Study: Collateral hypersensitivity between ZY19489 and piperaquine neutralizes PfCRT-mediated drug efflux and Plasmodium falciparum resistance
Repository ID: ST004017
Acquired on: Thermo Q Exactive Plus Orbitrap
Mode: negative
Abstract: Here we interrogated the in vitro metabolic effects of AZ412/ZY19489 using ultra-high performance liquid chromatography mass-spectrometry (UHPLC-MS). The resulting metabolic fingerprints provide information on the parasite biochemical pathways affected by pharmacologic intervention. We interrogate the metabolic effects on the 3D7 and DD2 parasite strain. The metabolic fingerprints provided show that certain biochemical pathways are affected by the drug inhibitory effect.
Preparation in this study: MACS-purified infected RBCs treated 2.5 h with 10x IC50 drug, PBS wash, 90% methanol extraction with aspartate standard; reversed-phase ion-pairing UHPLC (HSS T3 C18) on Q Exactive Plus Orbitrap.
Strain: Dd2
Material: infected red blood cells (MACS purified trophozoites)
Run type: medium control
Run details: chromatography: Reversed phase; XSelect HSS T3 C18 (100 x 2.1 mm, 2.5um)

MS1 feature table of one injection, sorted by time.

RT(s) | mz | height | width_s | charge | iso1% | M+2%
49 | 187.010 | 4.3e5 | 4 | 1 | 5 | 14
49 | 202.026 | 2.8e5 | 5 | 1 | 16 | 7
49 | 343.037 | 7.1e4 | 4 | - | - | -
51 | 269.013 | 1.0e5 | 4 | - | - | -
52 | 299.006 | 9.6e4 | 6 | - | - | -
52 | 283.029 | 4.2e5 | 6 | 1 | 5 | 13
53 | 141.014 | 1.3e5 | 6 | - | - | -
63 | 308.208 | 5.2e5 | 61 | 1 | 16 | -
63 | 248.187 | 1.8e5 | 66 | - | - | -
63 | 140.999 | 9.6e4 | 9 | - | - | -
64 | 141.030 | 1.6e5 | 3 | - | - | -
64 | 141.006 | 1.5e5 | 3 | - | - | -
65 | 141.029 | 1.7e5 | 4 | - | - | -
66 | 357.156 | 7.6e4 | 73 | - | - | -
68 | 121.030 | 6.4e5 | 64 | - | - | -
69 | 141.029 | 2.9e5 | 3 | - | - | -
69 | 141.004 | 2.4e5 | 4 | - | - | -
69 | 305.014 | 7.7e4 | 9 | - | - | -
71 | 169.048 | 5.8e5 | 20 | - | - | -
71 | 783.027 | 1.0e5 | 19 | - | - | -
72 | 497.061 | 1.2e5 | 15 | 1 | 22 | -
72 | 537.017 | 3.6e5 | 15 | - | - | -
72 | 374.014 | 7.4e4 | 14 | - | - | -
72 | 743.071 | 7.3e4 | 15 | 1 | 32 | -
73 | 127.997 | 3.1e5 | 6 | - | - | -
73 | 89.024 | 3.1e5 | 3 | - | - | -
73 | 223.014 | 7.9e4 | 4 | - | - | -
73 | 473.111 | 7.0e4 | 15 | - | - | -
73 | 223.044 | 6.9e4 | 3 | - | - | -
73 | 333.055 | 2.6e5 | 14 | - | - | -
73 | 701.024 | 2.0e5 | 17 | - | - | -
73 | 415.058 | 2.0e5 | 18 | 1 | 16 | -
73 | 635.041 | 1.7e5 | 12 | - | - | -
73 | 157.012 | 1.7e5 | 3 | - | - | -
73 | 181.072 | 1.3e5 | 6 | - | - | -
73 | 151.061 | 1.0e5 | 3 | - | - | -
73 | 391.108 | 1.0e5 | 10 | - | - | -
74 | 756.041 | 2.3e5 | 12 | 2 | 47 | -
74 | 179.056 | 1.5e5 | 2 | - | - | -
74 | 717.044 | 1.3e5 | 12 | 1 | 22 | -
74 | 305.014 | 1.2e5 | 9 | - | - | -
74 | 764.028 | 1.1e5 | 8 | 1 | 19 | -
74 | 797.545 | 1.0e5 | 12 | - | - | -
74 | 732.016 | 1.0e5 | 12 | - | - | -
74 | 674.038 | 7.4e4 | 9 | - | - | -
75 | 661.067 | 9.2e4 | 15 | - | - | -
75 | 715.541 | 8.0e4 | 12 | - | - | -
75 | 723.026 | 6.8e4 | 11 | - | - | -
77 | 141.000 | 1.9e5 | 5 | - | - | -
77 | 140.778 | 9.1e4 | 4 | - | - | -
78 | 731.013 | 5.9e5 | 12 | - | - | -
78 | 209.004 | 5.8e5 | 10 | 1 | 6 | -
78 | 309.104 | 1.0e5 | 14 | - | - | -
79 | 447.035 | 5.6e5 | 5 | 1 | 16 | -
79 | 716.043 | 5.6e5 | 13 | - | - | -
79 | 127.997 | 5.3e5 | 5 | - | - | -
79 | 455.014 | 4.2e5 | 19 | 1 | 11 | -
79 | 238.994 | 3.9e5 | 10 | - | - | -
79 | 181.072 | 3.7e5 | 3 | - | - | -
79 | 171.028 | 3.7e5 | 3 | - | - | -
79 | 151.061 | 3.6e5 | 2 | - | - | -
79 | 157.012 | 3.4e5 | 2 | - | - | -
79 | 251.051 | 3.1e5 | 16 | - | - | -
79 | 227.101 | 2.9e5 | 13 | - | - | -
79 | 145.098 | 2.6e5 | 17 | - | - | -
79 | 619.020 | 2.6e5 | 21 | - | - | -
79 | 105.019 | 1.7e5 | 2 | - | - | -
79 | 121.051 | 1.7e5 | 2 | - | - | -
79 | 210.000 | 1.3e5 | 4 | - | - | -
79 | 119.035 | 1.3e5 | 4 | - | - | -
79 | 101.024 | 1.2e5 | 10 | - | - | -
79 | 566.043 | 1.1e5 | 3 | - | - | -
79 | 579.064 | 1.1e5 | 15 | - | - | -
79 | 678.058 | 1.1e5 | 4 | - | - | -
79 | 155.033 | 1.1e5 | 4 | - | - | -
79 | 292.003 | 1.1e5 | 11 | - | - | -
79 | 599.094 | 1.0e5 | 4 | - | - | -
79 | 253.031 | 9.7e4 | 2 | - | - | -
79 | 374.006 | 9.4e4 | 10 | - | - | -
79 | 87.009 | 9.3e4 | 3 | - | - | -
79 | 335.034 | 9.3e4 | 2 | - | - | -
79 | 507.008 | 8.7e4 | 4 | - | - | -
79 | 760.061 | 8.3e4 | 3 | - | - | -
79 | 799.048 | 8.2e4 | 12 | - | - | -
79 | 284.029 | 8.0e4 | 5 | - | - | -
79 | 764.530 | 7.7e4 | 12 | - | - | -
79 | 589.011 | 7.2e4 | 6 | - | - | -
79 | 211.082 | 6.9e4 | 2 | - | - | -
79 | 583.120 | 6.0e5 | 3 | 1 | 20 | -
79 | 665.123 | 5.0e5 | 3 | 1 | 20 | -
79 | 89.024 | 4.5e5 | 5 | - | - | -
79 | 350.045 | 4.4e5 | 5 | 1 | 11 | -
79 | 377.056 | 4.3e5 | 4 | 1 | 12 | -
79 | 747.127 | 3.6e5 | 3 | 1 | 24 | -
79 | 459.059 | 2.9e5 | 4 | 1 | 13 | -
79 | 432.048 | 2.7e5 | 5 | - | - | -
79 | 541.062 | 2.2e5 | 4 | 1 | 18 | -
79 | 514.051 | 1.8e5 | 5 | - | - | -
79 | 596.054 | 1.5e5 | 3 | - | - | -
79 | 320.034 | 1.5e5 | 4 | - | - | -
79 | 529.038 | 1.4e5 | 5 | - | - | -
79 | 623.065 | 1.4e5 | 5 | - | - | -
79 | 343.002 | 1.3e5 | 6 | - | - | -
79 | 705.068 | 1.2e5 | 4 | - | - | -
79 | 611.042 | 9.7e4 | 4 | - | - | -
79 | 681.097 | 9.5e4 | 3 | - | - | -
79 | 402.037 | 9.3e4 | 5 | - | - | -
79 | 435.088 | 9.0e4 | 4 | - | - | -
79 | 425.005 | 8.8e4 | 6 | - | - | -
79 | 484.041 | 8.3e4 | 5 | - | - | -
79 | 787.071 | 8.2e4 | 4 | - | - | -
79 | 202.016 | 8.2e4 | 3 | - | - | -
79 | 763.101 | 7.3e4 | 3 | - | - | -
80 | 295.052 | 5.5e5 | 5 | 1 | 8 | -
80 | 236.065 | 5.1e5 | 4 | 1 | 8 | -
80 | 268.042 | 4.4e5 | 5 | - | - | -
80 | 131.083 | 4.3e5 | 4 | - | - | -
80 | 156.028 | 3.4e5 | 5 | - | - | -
80 | 344.244 | 1.8e5 | 288 | - | - | -
80 | 318.069 | 1.3e5 | 4 | - | - | -
80 | 309.068 | 1.2e5 | 6 | - | - | -
80 | 540.067 | 1.2e5 | 5 | - | - | -
80 | 241.092 | 9.8e4 | 4 | - | - | -
80 | 185.130 | 9.1e4 | 324 | - | - | -
80 | 238.031 | 9.0e4 | 5 | - | - | -
80 | 240.161 | 8.9e4 | 93 | - | - | -
80 | 517.091 | 8.3e4 | 3 | - | - | -
80 | 622.070 | 8.0e4 | 5 | - | - | -
80 | 353.085 | 7.4e4 | 4 | - | - | -
80 | 692.073 | 7.2e4 | 3 | - | - | -
80 | 400.072 | 7.1e4 | 4 | - | - | -
80 | 300.255 | 6.8e4 | 92 | - | - | -
80 | 121.030 | 6.3e5 | 151 | 1 | 8 | -
80 | 233.103 | 6.2e5 | 301 | - | - | -
80 | 365.032 | 5.7e5 | 5 | 1 | 12 | 14
80 | 165.078 | 5.5e5 | 4 | 1 | 8 | -
80 | 282.057 | 5.5e5 | 6 | - | - | -
80 | 171.103 | 4.6e5 | 327 | - | - | -
80 | 284.260 | 4.2e5 | 77 | - | - | -
80 | 214.181 | 3.9e5 | 78 | - | - | -
80 | 364.061 | 3.9e5 | 5 | 1 | 13 | -
80 | 228.160 | 3.5e5 | 311 | 1 | 13 | -
80 | 145.087 | 3.4e5 | 311 | 1 | 9 | -
80 | 212.166 | 3.4e5 | 311 | - | - | -
80 | 103.040 | 3.3e5 | 100 | - | - | -
80 | 210.150 | 3.3e5 | 301 | - | - | -
80 | 172.098 | 3.1e5 | 310 | - | - | -
80 | 280.192 | 3.1e5 | 311 | 1 | 19 | -
80 | 227.065 | 3.0e5 | 6 | - | - | -
80 | 272.187 | 2.9e5 | 92 | - | - | -
80 | 143.071 | 2.7e5 | 335 | - | - | -
80 | 246.171 | 2.6e5 | 92 | 1 | 17 | -
80 | 260.998 | 2.6e5 | 7 | - | - | -
80 | 376.061 | 2.5e5 | 7 | - | - | -
80 | 270.171 | 2.4e5 | 303 | - | - | -
80 | 88.048 | 2.4e5 | 223 | - | - | -
80 | 115.040 | 2.3e5 | 302 | - | - | -
80 | 111.082 | 2.3e5 | 98 | - | - | -
80 | 446.064 | 2.2e5 | 7 | - | - | -
80 | 158.119 | 2.0e5 | 342 | - | - | -
80 | 129.056 | 1.8e5 | 10 | - | - | -
80 | 342.229 | 1.8e5 | 303 | - | - | -
80 | 340.213 | 1.7e5 | 89 | - | - | -
80 | 282.208 | 1.5e5 | 310 | - | - | -
80 | 528.067 | 1.5e5 | 6 | - | - | -
80 | 113.036 | 1.4e5 | 6 | - | - | -
80 | 458.064 | 1.4e5 | 5 | - | - | -
80 | 416.022 | 1.4e5 | 219 | - | - | -
80 | 225.113 | 1.4e5 | 311 | - | - | -
80 | 286.166 | 1.4e5 | 303 | - | - | -
80 | 114.020 | 1.4e5 | 7 | - | - | -
80 | 302.197 | 1.2e5 | 78 | - | - | -
80 | 128.035 | 1.2e5 | 9 | - | - | -
80 | 214.145 | 1.1e5 | 79 | - | - | -
80 | 260.187 | 1.1e5 | 79 | - | - | -
80 | 300.129 | 1.0e5 | 4 | - | - | -
80 | 399.323 | 1.0e5 | 14 | - | - | -
80 | 232.155 | 9.9e4 | 92 | - | - | -
80 | 391.071 | 9.8e4 | 5 | - | - | -
80 | 270.244 | 9.6e4 | 71 | - | - | -
80 | 174.101 | 9.6e4 | 5 | - | - | -
80 | 369.198 | 9.4e4 | 4 | - | - | -
80 | 208.134 | 9.3e4 | 309 | - | - | -
80 | 327.140 | 9.2e4 | 4 | - | - | -
80 | 266.176 | 9.2e4 | 303 | - | - | -
80 | 610.070 | 9.0e4 | 5 | - | - | -
80 | 233.155 | 9.0e4 | 310 | - | - | -
80 | 184.098 | 8.6e4 | 74 | - | - | -
80 | 627.019 | 8.4e4 | 5 | - | - | -
80 | 242.176 | 8.2e4 | 78 | - | - | -
80 | 183.103 | 8.1e4 | 311 | - | - | -
80 | 330.229 | 7.8e4 | 288 | - | - | -
80 | 223.145 | 7.5e4 | 92 | - | - | -
80 | 216.160 | 7.3e4 | 78 | - | - | -
80 | 136.077 | 7.1e4 | 311 | - | - | -
80 | 451.201 | 7.1e4 | 2 | - | - | -
81 | 299.006 | 2.8e5 | 5 | - | - | -
81 | 381.010 | 1.9e5 | 5 | - | - | -
81 | 463.013 | 1.5e5 | 5 | - | - | -
81 | 545.016 | 8.5e4 | 5 | - | - | -
